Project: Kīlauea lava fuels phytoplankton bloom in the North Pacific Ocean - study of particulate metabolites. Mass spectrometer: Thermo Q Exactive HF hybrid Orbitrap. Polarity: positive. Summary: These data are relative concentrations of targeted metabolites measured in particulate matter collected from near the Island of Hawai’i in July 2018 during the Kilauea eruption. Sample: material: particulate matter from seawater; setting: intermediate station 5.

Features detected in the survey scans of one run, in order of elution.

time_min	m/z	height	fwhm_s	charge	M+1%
0.93	129.052	5.9e4	27	-	-
0.93	112.076	5.1e4	7	-	-
0.93	315.943	5.1e4	6	-	-
0.94	123.055	8.5e5	2	-	-
0.94	110.522	1.1e5	5	-	-
0.94	203.998	8.7e4	18	-	-
0.94	167.090	8.3e4	2	-	-
0.94	125.045	7.9e4	17	-	-
0.94	168.025	6.9e4	16	-	-
0.94	204.957	6.5e4	10	-	-
0.94	216.940	6.2e4	12	-	-
0.94	338.796	5.9e4	5	-	-
0.94	198.149	5.8e4	2	-	-
0.94	160.020	5.4e4	3	-	-
0.94	308.763	4.6e4	4	-	-
0.94	450.139	4.0e5	2	-	-
0.94	438.160	3.2e5	2	-	-
0.94	122.060	2.6e5	17	-	-
0.94	452.136	1.6e5	2	-	-
0.94	494.088	9.5e4	2	-	-
0.94	180.575	8.7e4	1	-	-
0.94	309.939	8.0e4	9	-	-
0.94	234.826	7.9e4	6	-	-
0.94	336.859	7.7e4	7	-	-
0.94	496.086	7.7e4	2	-	-
0.94	272.961	7.6e4	11	-	-
0.94	330.863	7.0e4	10	-	-
0.94	294.782	6.8e4	5	-	-
0.94	280.993	6.6e4	17	-	-
0.94	248.807	6.4e4	2	-	-
0.94	257.889	6.2e4	17	-	-
0.94	135.080	5.0e4	39	-	-
0.95	414.162	2.8e5	2	-	-
0.95	238.093	2.5e5	2	-	-
0.95	436.144	1.5e5	2	-	-
0.95	153.091	1.3e5	85	-	-
0.95	267.182	1.2e5	2	-	-
0.95	214.943	9.0e4	15	-	-
0.95	297.933	8.4e4	9	-	-
0.95	517.178	7.4e4	2	-	-
0.95	195.121	7.2e4	7	-	-
0.95	231.875	7.0e4	14	-	-
0.95	177.946	6.9e4	10	-	-
0.95	338.959	6.8e4	7	-	-
0.95	539.160	6.3e4	2	-	-
0.95	200.877	6.1e4	7	-	-
0.95	130.024	5.1e4	5	-	-
0.95	248.952	4.9e4	3	-	-
0.95	221.140	6.3e4	2	-	-
0.95	172.097	5.8e4	1	-	-
0.95	281.920	5.3e4	8	-	-
0.95	319.879	5.0e4	3	-	-
0.95	233.959	4.2e4	4	-	-
0.96	233.124	1.1e5	2	-	-
0.96	235.907	1.1e5	23	-	-
0.96	219.929	6.5e4	16	-	-
0.96	273.861	4.6e4	4	-	-
0.96	202.997	7.5e5	25	-	-
0.96	247.129	2.5e5	3	-	-
0.96	197.122	2.1e5	2	-	-
0.96	203.139	1.7e5	4	-	-
0.96	279.090	1.5e5	3	-	-
0.96	110.522	1.4e5	1	-	-
0.96	344.218	1.3e5	3	-	-
0.96	317.134	1.1e5	2	-	-
0.96	155.069	8.8e4	5	-	-
0.96	148.073	8.4e4	1	-	-
0.96	233.872	7.0e4	16	-	-
0.96	286.949	4.7e4	5	-	-
0.96	230.922	4.6e4	2	-	-
0.97	240.109	1.7e5	4	-	-
0.97	301.139	1.2e5	2	-	-
0.97	202.084	7.3e4	1	-	-
0.97	198.062	6.6e4	1	-	-
0.97	155.070	6.4e4	7	-	-
0.97	293.961	5.4e4	5	-	-
0.97	183.101	4.7e4	2	-	-
0.97	160.023	4.6e4	3	-	-
0.97	165.055	8.9e5	2	1	11
0.97	123.044	5.0e5	2	-	-
0.97	244.024	3.1e5	24	-	-
0.97	119.049	2.9e5	2	-	-
0.97	147.044	2.4e5	2	-	-
0.97	139.075	1.9e5	28	-	-
0.97	91.055	1.9e5	4	-	-
0.97	332.955	1.4e5	21	-	-
0.97	226.045	1.2e5	2	-	-
0.97	160.982	1.1e5	2	-	-
0.97	167.107	9.8e4	85	-	-
0.97	166.072	7.9e4	2	-	-
0.97	162.002	6.5e4	10	-	-
0.97	209.154	6.2e4	41	-	-
0.97	121.065	6.1e4	5	-	-
0.97	382.837	5.3e4	3	-	-
0.97	274.070	5.2e4	1	-	-
0.97	176.992	4.6e4	3	-	-
0.98	177.051	8.6e4	2	-	-
0.98	183.988	6.2e4	4	-	-
0.98	152.947	5.6e4	6	-	-
0.98	229.155	5.4e4	2	-	-
0.98	169.009	4.2e4	3	-	-
0.98	252.046	6.6e4	23	-	-
0.98	354.089	5.9e4	16	-	-
0.98	297.897	5.7e4	24	-	-
0.98	194.878	4.3e4	4	-	-
0.99	357.166	7.8e5	3	1	18
0.99	94.546	4.1e5	11	-	-
0.99	143.068	4.1e5	2	-	-
0.99	210.121	1.2e5	2	-	-
0.99	194.139	8.7e4	2	-	-
0.99	99.014	7.7e4	6	-	-
0.99	133.927	5.1e4	47	-	-
0.99	114.078	7.2e4	2	-	-
0.99	217.989	5.5e4	22	-	-
0.99	215.139	4.8e4	3	-	-
0.99	135.047	3.9e4	2	-	-
1.00	218.975	4.6e5	103	-	-
1.00	218.139	2.3e5	3	-	-
1.00	261.144	8.9e4	4	-	-
1.00	338.182	8.3e4	2	-	-
1.00	135.044	5.1e4	2	-	-
1.00	248.807	4.5e4	3	-	-
1.00	157.028	4.1e4	2	-	-
1.01	193.974	8.6e4	21	-	-
1.01	126.005	4.9e4	3	-	-
1.01	282.095	2.7e5	2	-	-
1.01	285.646	2.6e5	3	-	-
1.01	186.112	9.8e4	3	-	-
1.01	93.045	8.7e4	2	-	-
1.01	161.032	7.8e4	1	-	-
1.01	222.008	4.3e4	3	-	-
1.02	175.079	5.2e5	2	-	-
1.02	294.074	5.8e4	1	-	-
1.02	186.028	4.8e4	10	-	-
1.02	174.149	4.1e4	4	-	-
1.02	170.958	7.5e4	29	-	-
1.02	170.961	7.0e4	59	-	-
1.02	152.983	5.9e4	20	-	-
1.02	114.498	5.8e4	18	-	-
1.02	159.499	4.4e4	3	-	-
1.02	340.021	4.4e4	1	-	-
1.03	160.108	4.0e5	2	-	-
1.03	291.070	2.6e5	2	-	-
1.03	110.522	1.5e5	5	-	-
1.03	269.101	1.4e5	2	-	-
1.03	227.103	1.2e5	2	-	-
1.03	290.086	1.1e5	2	-	-
1.03	272.092	9.4e4	2	-	-
1.03	99.014	7.4e4	4	-	-
1.03	171.102	7.3e4	45	-	-
1.03	199.058	7.0e4	4	-	-
1.03	262.913	5.8e4	26	-	-
1.03	269.088	2.2e5	2	-	-
1.03	129.979	1.3e5	194	-	-
1.03	141.034	7.1e4	2	-	-
1.03	150.077	6.3e4	1	-	-
1.03	187.144	5.8e4	4	-	-
1.03	309.137	5.1e4	3	-	-
1.03	200.008	4.5e4	3	-	-
1.03	144.066	4.4e4	5	-	-
1.03	194.010	4.3e4	4	-	-
1.03	173.959	4.3e4	9	-	-
1.04	222.116	7.6e4	2	-	-
1.04	220.051	5.8e4	6	-	-
1.04	174.953	3.3e5	304	-	-
1.04	199.169	8.8e4	59	-	-
1.04	158.118	8.2e4	3	-	-
1.04	186.185	4.9e4	3	-	-
1.05	153.041	1.8e5	2	-	-
1.05	196.028	4.1e4	2	-	-
1.05	105.070	4.0e4	5	-	-
1.05	176.992	3.7e4	2	-	-
1.05	187.094	2.3e5	2	-	-
1.05	212.149	1.5e5	2	-	-
1.05	234.947	7.9e4	75	-	-
1.06	301.139	4.1e5	3	1	14
1.06	240.180	3.9e5	2	-	-
1.06	141.983	7.6e4	9	-	-
1.06	233.078	7.4e4	2	-	-
1.06	220.934	7.3e4	18	-	-
1.06	238.067	7.2e4	2	-	-
1.06	113.024	5.9e4	3	-	-
1.06	160.022	5.3e4	8	-	-
1.06	183.102	4.6e4	3	-	-
1.06	133.086	4.5e4	1	-	-
1.06	229.072	4.5e4	4	-	-
1.06	159.028	2.5e5	2	-	-
1.06	168.052	1.7e5	2	-	-
1.06	234.116	1.5e5	3	-	-
1.06	129.066	1.4e5	3	-	-
1.06	182.104	1.2e5	2	-	-
1.06	138.043	8.3e4	2	-	-
1.06	117.091	4.9e4	2	-	-
1.06	167.069	4.9e4	4	-	-
1.06	142.086	4.6e4	2	-	-
1.06	165.091	4.0e4	2	-	-
1.07	231.084	4.1e5	3	-	-
1.07	135.102	1.2e5	4	-	-
1.07	152.128	1.1e5	3	-	-
1.07	212.023	9.9e4	4	-	-
